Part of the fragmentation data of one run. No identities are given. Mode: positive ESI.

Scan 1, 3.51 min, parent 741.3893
741.388 100

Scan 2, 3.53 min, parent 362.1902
89.059 12
133.085 11
166.078 6
177.110 3
189.042 4
201.044 18
233.070 3
277.093 3
359.684 9
362.190 100

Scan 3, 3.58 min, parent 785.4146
785.415 100

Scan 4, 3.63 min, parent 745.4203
136.074 3
215.135 4
287.134 3
301.135 3
313.155 3
314.135 3
502.250 3
742.387 11
743.404 5
745.422 100

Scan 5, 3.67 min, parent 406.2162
89.058 5
133.083 11
144.073 5
192.101 10
233.070 4
281.149 4
282.131 5
403.710 6
404.206 6
406.216 100

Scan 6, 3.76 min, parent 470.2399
69.069 4
109.099 78
110.103 9
111.115 8
127.110 100
128.113 13
142.119 5
166.085 26
247.091 8
470.241 37

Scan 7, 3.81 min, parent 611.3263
89.058 2
133.084 3
261.130 1
305.157 1
393.207 2
437.235 1
608.315 11
608.817 7
609.319 4
611.324 100

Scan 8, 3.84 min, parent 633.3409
89.058 2
133.084 3
177.111 1
344.173 2
393.209 1
630.329 11
630.830 6
631.331 3
631.834 1
633.338 100

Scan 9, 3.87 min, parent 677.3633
133.083 2
229.152 3
393.210 2
437.233 2
481.261 2
633.838 2
674.356 8
674.856 6
675.359 3
677.364 100

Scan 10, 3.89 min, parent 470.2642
109.099 25
126.089 7
127.110 24
166.084 17
180.099 7
285.160 5
344.172 7
345.179 100
346.183 24
470.264 43

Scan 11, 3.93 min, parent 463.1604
137.055 95
155.066 15
180.078 14
202.959 17
220.971 22
237.072 100
249.108 100
251.123 55
265.073 25
317.030 16

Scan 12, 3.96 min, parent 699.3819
89.058 3
133.084 4
177.110 1
393.207 1
437.233 1
481.260 1
696.368 9
696.870 6
697.369 3
699.377 100

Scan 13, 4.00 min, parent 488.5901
89.059 15
180.101 19
265.102 31
345.142 13
393.206 15
437.235 38
481.258 28
486.584 30
486.917 31
488.590 100

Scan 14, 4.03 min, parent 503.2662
89.058 11
133.084 6
180.101 12
361.137 14
393.209 11
437.235 15
481.261 17
501.259 26
501.594 24
503.264 100

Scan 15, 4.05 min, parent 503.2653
89.057 53
115.074 32
133.083 46
180.101 23
305.154 19
393.210 29
437.233 41
481.264 28
500.159 30
503.263 100

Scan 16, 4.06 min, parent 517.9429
89.058 11
180.101 7
277.096 6
305.156 10
393.208 15
437.233 11
481.261 17
515.935 23
516.266 18
517.939 100

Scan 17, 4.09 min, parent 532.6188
89.057 11
133.084 6
343.165 7
393.208 8
437.234 17
481.261 11
525.285 15
530.610 27
530.943 17
532.616 100

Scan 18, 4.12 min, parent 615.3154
202.082 23
325.150 22
365.145 42
366.154 30
367.161 18
490.230 44
491.239 42
492.243 27
613.299 19
615.316 100

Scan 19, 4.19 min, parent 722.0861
89.059 64
131.070 14
133.084 100
177.111 54
283.175 19
349.186 23
393.210 15
437.235 22
481.263 21
525.286 16

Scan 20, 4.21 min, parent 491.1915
165.087 22
265.103 96
266.106 13
281.097 9
345.059 20
393.224 10
396.325 51
397.330 12
414.335 100
415.340 21

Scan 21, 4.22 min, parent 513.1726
198.963 18
224.942 4
242.953 14
327.084 16
353.063 3
371.073 11
372.078 3
385.053 23
396.326 12
513.173 100

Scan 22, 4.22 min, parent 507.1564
181.051 25
192.947 52
210.957 43
265.102 56
283.084 57
301.094 57
321.068 27
339.077 35
425.182 43
507.156 100

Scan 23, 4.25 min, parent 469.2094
97.099 8
109.100 25
125.094 22
127.109 21
143.105 8
180.101 7
299.138 17
345.143 100
346.147 11
466.235 9

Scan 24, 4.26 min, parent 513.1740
127.110 5
198.963 32
224.942 8
242.955 18
325.067 28
341.061 6
369.058 12
385.053 45
511.157 100
513.171 36

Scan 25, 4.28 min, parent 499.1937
198.963 30
224.943 4
242.953 20
245.164 4
327.084 32
328.086 4
371.073 42
372.076 5
497.177 16
499.193 100

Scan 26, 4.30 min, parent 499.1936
198.963 54
224.943 7
242.953 38
245.162 9
327.083 54
369.059 20
371.073 63
372.076 8
497.178 100
499.192 83

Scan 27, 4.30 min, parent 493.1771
183.067 73
192.946 75
198.964 65
201.079 86
210.957 50
242.953 54
281.068 80
299.079 100
327.083 52
491.161 72

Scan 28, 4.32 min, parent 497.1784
127.110 5
198.963 42
242.954 19
325.068 30
326.072 4
327.083 11
369.059 24
370.060 5
371.073 19
497.178 100

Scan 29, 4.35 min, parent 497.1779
198.963 79
224.943 7
242.952 27
325.068 71
326.071 10
369.058 69
370.062 7
371.073 20
495.161 81
497.178 100

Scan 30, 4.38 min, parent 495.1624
127.110 5
189.085 6
198.963 50
224.941 5
242.952 24
325.067 51
326.071 8
369.057 56
370.060 9
495.162 100

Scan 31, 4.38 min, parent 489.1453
183.067 90
201.045 41
201.078 100
219.089 57
237.079 48
281.067 84
299.078 94
319.052 41
407.172 45
489.144 71

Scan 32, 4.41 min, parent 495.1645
124.074 13
180.100 49
198.964 100
242.954 42
303.167 19
325.065 62
369.058 77
370.058 12
371.071 13
495.163 85

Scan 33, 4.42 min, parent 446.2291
126.090 30
180.101 15
191.103 21
266.123 16
271.207 10
297.156 19
343.163 100
344.165 49
428.315 21
429.317 17

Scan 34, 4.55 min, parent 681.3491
166.083 19
192.100 100
194.115 29
266.101 78
268.114 16
301.152 29
303.169 28
317.186 27
343.163 28
389.170 21

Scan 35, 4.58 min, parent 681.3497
192.100 54
194.115 33
204.101 28
220.095 17
266.102 100
267.105 14
301.152 16
303.168 42
319.199 17
391.187 16

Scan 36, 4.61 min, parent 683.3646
192.100 66
194.116 41
204.098 20
220.095 19
266.100 100
267.105 19
301.153 24
303.168 29
389.168 25
391.180 19

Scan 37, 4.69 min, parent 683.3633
192.101 53
194.115 24
204.102 24
266.101 100
301.151 16
303.167 23
319.198 14
344.169 16
389.170 19
391.182 23

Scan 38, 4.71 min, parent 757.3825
268.132 100
269.132 23
280.134 40
301.154 55
303.168 26
343.163 60
344.172 37
345.174 20
468.249 19
593.330 20

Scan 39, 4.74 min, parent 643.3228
180.099 100
210.125 28
227.150 10
275.176 15
299.139 17
335.138 14
375.137 18
384.228 18
500.216 40
643.328 13

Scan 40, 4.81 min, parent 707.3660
290.100 22
292.117 37
343.162 32
344.170 60
468.249 22
469.255 23
580.263 19
593.330 100
594.334 43
595.344 23

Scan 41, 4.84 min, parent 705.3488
292.118 45
344.171 70
455.181 35
470.266 35
578.252 31
580.263 100
593.331 94
594.330 38
595.347 57
705.346 58

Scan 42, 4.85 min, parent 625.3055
393.969 3
455.984 3
475.992 3
477.989 5
540.006 11
541.006 2
558.015 4
622.028 100
623.031 27

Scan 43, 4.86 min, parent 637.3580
204.101 45
220.099 13
222.112 100
223.112 10
301.152 21
303.169 74
345.182 12
347.195 15
494.263 15
495.268 8

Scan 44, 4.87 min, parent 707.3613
290.103 12
455.182 20
456.186 11
457.193 20
580.264 47
581.269 19
582.281 34
583.279 14
705.346 39
707.364 100

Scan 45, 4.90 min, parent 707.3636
292.116 41
344.173 37
456.186 35
580.266 100
581.271 32
582.278 34
593.333 70
594.339 31
705.348 49
707.365 70

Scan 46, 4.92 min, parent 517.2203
142.937 100
144.935 3
160.948 3
397.269 4
419.252 6
437.266 3
517.218 31

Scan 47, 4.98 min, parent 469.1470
177.047 11
195.059 6
198.963 67
242.953 18
313.032 84
314.035 13
355.074 8
357.021 60
358.022 12
469.147 100

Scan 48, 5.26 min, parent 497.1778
198.963 26
205.079 15
242.955 12
275.085 8
341.062 47
342.069 9
355.080 6
385.053 36
386.055 6
497.178 100

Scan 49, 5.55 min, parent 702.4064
229.152 5
287.176 8
288.176 4
315.166 3
333.180 100
334.183 25
446.260 5
474.260 10
587.343 6
644.011 4

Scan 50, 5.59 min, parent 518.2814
411.217 23
413.232 36
429.228 100
430.232 33
431.248 47
447.240 91
448.246 20
449.258 31
465.251 70
467.262 37

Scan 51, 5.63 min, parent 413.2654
411.250 16
413.265 100

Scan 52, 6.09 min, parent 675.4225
191.103 100
192.105 10
301.139 98
302.145 17
303.143 3
658.421 3
675.420 77

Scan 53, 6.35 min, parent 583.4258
162.053 26
190.052 15
208.058 11
293.179 37
311.189 100
312.190 15
329.198 77
347.207 39
357.278 9
583.424 13

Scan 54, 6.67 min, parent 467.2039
198.963 100
224.939 6
242.952 43
311.089 57
312.090 10
313.085 5
343.220 6
355.078 79
357.076 8
467.204 96

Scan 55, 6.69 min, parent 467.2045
132.984 6
198.964 100
200.963 7
242.954 53
311.089 49
312.090 6
313.086 8
355.079 62
356.084 11
467.204 76

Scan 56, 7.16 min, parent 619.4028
393.969 7
413.975 3
415.972 4
455.986 6
475.995 6
477.988 11
540.007 32
558.017 10
561.398 5
619.404 100

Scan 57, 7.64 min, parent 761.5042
761.504 100

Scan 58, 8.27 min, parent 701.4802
80.947 1
701.483 100

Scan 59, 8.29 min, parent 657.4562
128.954 3
485.102 2
657.458 100

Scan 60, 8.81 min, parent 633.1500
221.001 1
223.061 2
225.045 2
281.045 2
287.005 1
355.066 2
356.067 2
357.067 4
358.069 1
633.149 100

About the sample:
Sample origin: Homo sapiens
MS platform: maXis
Preparation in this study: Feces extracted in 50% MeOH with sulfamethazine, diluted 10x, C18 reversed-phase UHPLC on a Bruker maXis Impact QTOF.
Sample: clinical group: HIV infection with opioid and methamphetamine addiction; material: feces; method: C18 RP-UHPLC, Bruker maXis Impact; extract: 50% methanol; treatment: no buffer
Project: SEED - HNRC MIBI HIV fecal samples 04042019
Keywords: CMI, SEED, HIV, fecal, Human
MassIVE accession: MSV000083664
